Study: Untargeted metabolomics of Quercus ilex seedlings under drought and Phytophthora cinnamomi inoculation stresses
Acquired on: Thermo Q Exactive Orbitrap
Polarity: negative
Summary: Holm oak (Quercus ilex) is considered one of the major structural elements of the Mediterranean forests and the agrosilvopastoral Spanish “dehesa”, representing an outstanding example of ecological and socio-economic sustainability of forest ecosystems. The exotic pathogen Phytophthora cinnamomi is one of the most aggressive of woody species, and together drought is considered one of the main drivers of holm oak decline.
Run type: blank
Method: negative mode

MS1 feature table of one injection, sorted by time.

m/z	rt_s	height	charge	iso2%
113.556	92	7.3e5	-	-
87.009	92	5.4e5	-	-
89.024	92	9.1e5	-	-
112.419	92	7.2e5	-	-
96.960	93	2.6e6	-	-
98.974	93	7.3e5	-	-
96.966	94	3.7e5	-	-
101.024	94	6.9e5	-	-
75.009	94	6.2e5	-	-
100.934	94	2.9e6	-	-
118.927	95	5.2e5	-	-
89.024	95	9.0e5	-	-
100.934	95	3.0e6	-	-
96.960	95	2.4e6	-	-
144.923	95	1.3e6	-	-
117.929	95	2.2e6	-	-
140.986	95	3.5e5	-	-
162.893	95	2.5e5	-	-
89.024	96	9.5e5	-	-
137.024	97	9.5e5	-	-
113.556	98	6.7e5	-	-
118.927	98	5.6e5	-	-
109.029	99	9.3e5	-	-
99.926	99	2.8e5	-	-
98.974	99	7.2e5	-	-
112.419	99	6.7e5	-	-
96.519	99	1.8e5	-	-
101.024	99	6.1e5	-	-
97.423	99	1.9e5	-	-
87.009	100	5.9e5	-	-
100.934	100	2.9e6	-	-
153.019	100	2.4e6	-	-
89.024	100	9.5e5	-	-
75.009	100	6.3e5	-	-
113.558	100	4.0e5	-	-
113.556	101	7.5e5	-	-
112.419	101	7.4e5	-	-
96.519	102	1.7e5	-	-
118.927	103	5.0e5	-	-
113.554	103	2.8e5	-	-
89.024	103	9.3e5	-	-
113.556	104	6.4e5	-	-
99.926	104	2.6e5	-	-
97.424	105	1.6e5	-	-
96.960	105	2.3e6	-	-
117.929	105	2.2e6	-	-
144.923	105	1.3e6	-	-
98.974	105	6.5e5	-	-
118.927	105	5.4e5	-	-
101.024	106	6.0e5	-	-
100.934	106	2.9e6	-	-
113.557	107	6.3e5	-	-
75.009	107	6.0e5	-	-
96.960	107	2.4e6	-	-
98.974	107	6.5e5	-	-
99.926	107	2.4e5	-	-
109.029	107	9.4e5	-	-
147.030	107	6.2e5	-	-
87.009	107	5.1e5	-	-
89.024	108	1.0e6	1	-
96.967	108	3.9e5	-	-
100.934	109	2.9e6	-	-
113.025	109	5.4e5	-	-
75.009	109	6.7e5	-	-
208.935	109	2.5e5	-	-
100.933	110	2.7e6	-	-
113.558	110	2.6e5	-	-
112.419	110	6.0e5	-	-
75.009	110	5.6e5	-	-
75.009	112	5.2e5	-	-
113.556	113	6.4e5	-	-
96.519	113	1.6e5	-	-
117.929	113	2.0e6	-	-
144.923	113	1.3e6	-	-
98.974	113	6.7e5	-	-
113.557	113	6.2e5	-	-
100.934	113	3.0e6	-	-
205.936	114	4.0e5	-	-
117.929	116	1.9e6	-	-
112.418	116	4.2e5	-	-
118.927	116	5.7e5	-	-
99.926	116	2.4e5	-	-
143.935	116	1.5e5	-	-
96.960	116	2.2e6	-	-
89.024	116	1.0e6	-	-
113.556	116	6.6e5	-	-
75.009	116	6.0e5	-	-
87.009	117	5.3e5	-	-
352.853	117	3.8e5	-	-
96.973	117	3.6e5	-	-
96.960	117	2.0e6	-	-
118.927	117	5.6e5	-	-
98.974	118	5.9e5	-	-
75.009	118	5.7e5	-	-
99.926	118	2.6e5	-	-
113.555	119	4.5e5	-	-
112.420	119	4.5e5	-	-
117.929	120	1.9e6	-	-
75.009	121	6.0e5	-	-
100.934	121	2.8e6	-	-
112.419	121	6.3e5	-	-
97.423	121	1.6e5	-	-
98.974	122	6.9e5	-	-
101.024	122	7.1e5	-	-
89.024	123	9.5e5	-	-
113.554	123	1.9e5	-	-
100.934	123	2.6e6	-	-
117.929	124	2.0e6	-	-
75.009	124	6.0e5	-	-
160.893	124	1.8e5	-	-
113.557	124	4.8e5	-	-
100.934	124	2.5e6	-	-
118.927	124	5.1e5	-	-
96.960	125	2.3e6	-	-
89.024	125	8.8e5	-	-
96.960	126	2.2e6	-	-
113.556	126	6.8e5	-	-
112.419	126	6.7e5	-	-
75.009	126	6.0e5	-	-
97.423	127	1.6e5	-	-
109.029	127	9.9e5	-	-
118.927	128	5.3e5	-	-
99.926	129	2.4e5	-	-
117.929	130	1.9e6	-	-
113.556	130	6.2e5	-	-
125.024	131	2.7e6	1	-
153.019	131	2.3e6	-	-
137.024	131	9.5e5	-	-
112.420	131	6.3e5	-	-
100.934	132	2.7e6	-	-
96.520	132	1.6e5	-	-
117.929	132	1.9e6	-	-
118.927	132	5.0e5	-	-
89.024	133	9.8e5	-	-
75.009	133	6.2e5	-	-
87.009	133	6.0e5	-	-
113.555	133	4.3e5	-	-
113.024	133	6.2e5	-	-
112.945	133	2.4e5	-	-
89.024	134	9.5e5	-	-
112.418	134	6.4e5	-	-
97.423	135	1.6e5	-	-
113.556	136	6.9e5	-	-
112.419	136	6.8e5	-	-
96.519	136	1.7e5	-	-
98.974	136	6.3e5	-	-
118.927	136	4.8e5	-	-
181.051	136	1.7e5	-	-
87.009	136	5.7e5	-	-
134.895	137	1.1e6	-	-
112.420	137	4.1e5	-	-
112.419	137	4.4e5	-	-
99.926	137	2.5e5	-	-
75.009	138	7.4e5	-	-
101.024	138	6.0e5	-	-
98.974	138	5.5e5	-	-
89.024	139	1.0e6	-	-
118.927	139	4.6e5	-	-
87.009	140	5.2e5	-	-
159.894	140	1.9e5	-	-
75.009	142	6.1e5	-	-
98.974	142	6.1e5	-	-
113.557	142	4.7e5	-	-
100.934	142	2.9e6	-	-
117.929	142	2.0e6	-	-
87.009	142	6.3e5	-	-
98.974	142	5.6e5	-	-
153.019	143	2.3e6	-	-
89.024	143	1.1e6	-	-
112.418	143	4.8e5	-	-
125.024	143	2.4e6	-	-
109.029	143	9.0e5	-	-
118.927	143	5.0e5	-	-
112.417	144	2.2e5	-	-
117.929	144	1.9e6	-	-
96.960	145	1.8e6	-	-
96.960	145	1.6e6	-	-
89.024	147	9.6e5	-	-
117.929	147	1.9e6	-	-
98.974	148	6.1e5	-	-
125.024	148	2.2e6	-	-
144.923	148	1.3e6	-	-
113.558	148	3.9e5	-	-
118.927	149	5.1e5	-	-
237.930	149	1.8e5	-	-
144.923	149	1.2e6	-	-
99.926	149	2.4e5	-	-
96.960	150	1.6e6	-	-
100.934	150	2.8e6	-	-
101.024	151	6.1e5	-	-
112.420	151	5.7e5	-	-
118.927	151	4.6e5	-	-
100.934	152	2.8e6	-	-
117.929	153	1.9e6	-	-
113.556	153	6.0e5	-	-
89.024	154	9.7e5	-	-
98.974	154	6.3e5	-	-
113.555	154	4.0e5	-	-
117.929	154	2.0e6	-	-
112.990	154	1.7e6	-	-
